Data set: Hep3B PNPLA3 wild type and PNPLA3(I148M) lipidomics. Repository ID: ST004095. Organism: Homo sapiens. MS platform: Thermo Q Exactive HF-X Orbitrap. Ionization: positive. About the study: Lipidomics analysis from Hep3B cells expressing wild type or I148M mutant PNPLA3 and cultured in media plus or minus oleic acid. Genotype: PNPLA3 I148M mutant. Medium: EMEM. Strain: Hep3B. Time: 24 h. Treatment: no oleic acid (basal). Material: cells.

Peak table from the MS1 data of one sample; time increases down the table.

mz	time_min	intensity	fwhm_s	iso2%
852.584	14.35	1.0e6	9	-
798.092	14.35	1.0e6	9	-
325.274	14.35	7.3e5	4	-
1525.193	14.35	6.6e5	5	-
806.638	14.36	9.5e5	16	-
792.670	14.36	7.0e5	5	-
795.132	14.38	1.8e6	11	-
1095.759	14.38	9.0e5	6	-
756.482	14.38	8.6e5	17	-
768.795	14.38	6.8e5	8	-
1418.121	14.38	6.1e5	6	-
1550.211	14.39	2.6e6	13	40
214.382	14.39	1.7e6	11	-
1602.238	14.39	1.3e6	14	45
1556.162	14.39	1.0e6	11	-
789.029	14.39	9.0e5	12	-
791.665	14.39	5.9e5	10	-
1508.162	14.40	2.8e6	10	36
1560.192	14.40	2.0e6	10	58
762.681	14.40	1.9e6	18	-
762.662	14.40	1.6e6	8	-
830.648	14.40	1.3e6	7	-
788.751	14.40	1.2e6	8	-
788.432	14.40	6.5e5	9	-
813.720	14.40	5.5e5	7	-
1492.132	14.42	5.2e6	6	44
808.666	14.42	3.4e6	6	-
752.571	14.42	9.8e5	8	-
1518.147	14.42	9.1e5	7	-
1514.111	14.42	8.4e5	6	-
1534.179	14.45	6.4e6	10	49
789.533	14.45	2.1e6	23	-
1568.163	14.45	1.0e6	8	-
757.639	14.45	8.1e5	4	-
659.598	14.45	6.2e5	8	-
789.214	14.45	5.3e5	6	-
1577.231	14.46	3.3e6	17	26
1359.846	14.46	1.8e6	8	-
800.108	14.46	1.0e6	15	-
812.716	14.46	6.7e5	10	-
302.793	14.46	5.2e5	12	-
1337.868	14.48	3.7e6	7	36
778.576	14.48	3.1e6	7	-
1354.894	14.48	2.4e6	7	30
1598.206	14.48	7.7e5	16	-
758.606	14.48	7.5e5	31	-
794.622	14.49	7.0e5	13	-
858.669	14.49	6.3e5	17	-
1150.783	14.51	6.6e6	7	30
826.572	14.51	4.8e6	26	-
1576.225	14.51	3.3e6	18	-
792.628	14.51	2.9e6	22	-
892.606	14.51	1.4e6	11	-
1172.762	14.51	8.4e5	6	-
1610.210	14.51	7.8e5	4	93
860.250	14.51	7.8e5	11	-
1572.183	14.51	7.6e5	8	-
872.567	14.51	7.0e5	21	-
788.726	14.53	1.8e6	15	-
879.588	14.53	9.1e5	16	-
1604.244	14.53	5.2e5	7	-
788.682	14.54	6.8e6	14	-
788.701	14.54	4.7e6	22	-
827.575	14.55	2.5e6	19	-
848.617	14.55	1.7e6	8	36
946.571	14.55	1.1e6	16	-
644.597	14.55	9.2e5	5	-
756.551	14.55	6.9e5	27	-
808.091	14.55	6.0e5	16	-
832.655	14.57	2.9e6	27	-
795.126	14.57	2.3e6	13	-
782.181	14.57	2.2e6	11	-
600.468	14.57	1.2e6	400	-
783.172	14.57	1.2e6	18	-
796.146	14.57	1.1e6	9	-
788.775	14.57	8.5e5	7	-
759.672	14.57	6.8e5	33	-
878.586	14.58	1.8e6	26	-
565.566	14.60	4.9e6	21	-
859.249	14.60	8.7e5	13	-
718.537	14.60	7.4e5	3	-
754.615	14.60	5.3e5	24	-
811.100	14.61	1.3e6	12	-
766.573	14.61	8.8e5	7	-
838.236	14.61	5.9e5	10	-
540.447	14.63	1.2e6	368	-
890.663	14.63	8.4e5	21	-
782.652	14.64	3.9e6	6	13
804.633	14.64	2.3e6	8	-
655.565	14.64	1.1e6	7	-
764.640	14.64	1.0e6	6	-
1584.192	14.64	8.4e5	6	76
585.476	14.64	5.5e5	11	-
818.565	14.66	1.3e6	6	-
662.572	14.66	8.8e5	10	-
1120.770	14.66	7.9e5	5	-
894.617	14.66	5.1e5	13	-
807.635	14.67	5.6e6	14	11
1328.878	14.69	1.9e6	6	-
1333.833	14.69	1.2e6	7	36
780.552	14.69	9.0e5	51	-
1311.851	14.70	2.5e6	8	40
693.542	14.70	5.0e5	5	-
988.730	14.72	1.5e6	10	-
1251.829	14.72	8.0e5	7	-
1124.765	14.73	6.5e5	6	-
838.631	14.76	6.7e6	19	-
840.646	14.76	4.5e6	35	-
844.607	14.76	1.0e6	18	-
788.684	14.76	8.5e5	4	-
602.548	14.76	7.2e5	7	-
568.566	14.76	6.8e5	8	-
1252.832	14.76	5.2e5	5	-
686.572	14.78	6.0e6	6	-
1028.917	14.78	9.9e5	23	-
580.566	14.78	8.3e5	7	-
562.556	14.78	7.8e5	8	-
842.655	14.78	7.8e5	33	-
669.546	14.78	5.6e5	6	-
860.615	14.78	5.6e5	18	-
691.527	14.79	4.7e6	5	-
707.499	14.79	2.1e6	7	-
341.305	14.79	1.0e6	6	-
1006.860	14.82	8.1e5	35	-
776.617	14.84	4.1e6	24	-
781.582	14.84	1.2e6	5	-
841.651	14.85	2.6e6	36	-
986.885	14.85	6.4e5	133	-
654.579	14.87	1.1e6	6	-
614.587	14.87	7.0e5	6	-
725.607	14.87	5.5e5	28	-
1151.814	14.88	2.3e6	7	23
1156.770	14.88	1.8e6	7	33
630.618	14.88	7.6e5	5	-
632.597	14.88	7.5e5	6	-
747.663	14.88	5.5e5	19	-
709.518	14.90	1.7e6	7	19
1027.913	14.90	1.2e6	22	-
671.561	14.90	1.0e6	6	-
831.695	14.90	7.7e5	16	22
1116.778	14.90	6.7e5	7	-
778.623	14.90	5.2e5	27	-
688.587	14.91	5.1e6	6	13
745.656	14.91	4.2e6	25	-
723.601	14.91	4.1e6	27	-
693.543	14.91	4.0e6	7	15
729.661	14.91	2.3e6	21	-
707.605	14.91	1.8e6	25	-
868.606	14.91	9.7e5	16	24
725.687	14.91	7.9e5	28	-
739.571	14.93	5.5e5	31	-
714.603	14.96	4.6e6	7	14
746.657	14.96	2.2e6	23	-
724.605	14.96	2.2e6	25	-
796.665	14.96	1.4e6	8	14
697.577	14.96	6.2e5	8	-
719.559	14.98	3.7e6	6	15
761.651	14.98	3.0e6	20	-
735.532	14.98	1.6e6	7	-
271.151	14.98	8.7e5	21	-
828.692	14.98	8.4e5	8	-
818.646	14.98	6.8e5	7	-
794.568	14.99	5.4e5	10	-
1484.920	15.01	2.2e6	6	35
821.651	15.01	1.1e6	11	-
1359.851	15.01	6.1e5	6	-
631.566	15.01	5.2e5	7	-
230.124	15.01	5.1e5	289	-
818.591	15.02	2.2e6	18	19
822.636	15.02	2.0e6	24	14
1337.867	15.02	1.9e6	6	-
804.590	15.04	6.5e6	7	20
1354.894	15.04	1.3e6	6	33
762.654	15.04	1.0e6	20	-
829.683	15.04	6.4e5	9	-
369.351	15.05	9.5e5	22	-
512.301	15.05	5.0e5	21	-
607.470	15.07	6.9e6	7	11
1150.783	15.07	3.1e6	6	25
680.481	15.07	1.8e6	20	-
1201.993	15.07	1.1e6	9	54
848.615	15.07	1.0e6	7	-
1303.823	15.07	9.2e5	6	-
653.466	15.07	5.1e5	6	-
1281.841	15.08	6.7e6	6	32
1155.047	15.08	6.1e6	5	27
569.514	15.08	1.4e6	5	-
1175.978	15.08	1.0e6	7	32
1180.777	15.08	5.4e5	10	-
595.530	15.10	2.3e6	8	12
723.510	15.10	8.4e5	17	-
302.305	15.10	5.4e5	68	-
1125.798	15.11	3.7e6	7	27
663.453	15.11	3.4e6	22	-
1130.753	15.11	2.0e6	7	26
556.442	15.11	1.2e6	311	-
604.602	15.11	1.0e6	7	-
688.520	15.11	8.1e5	113	-
1207.078	15.13	6.1e6	7	38
688.587	15.13	1.6e6	6	-
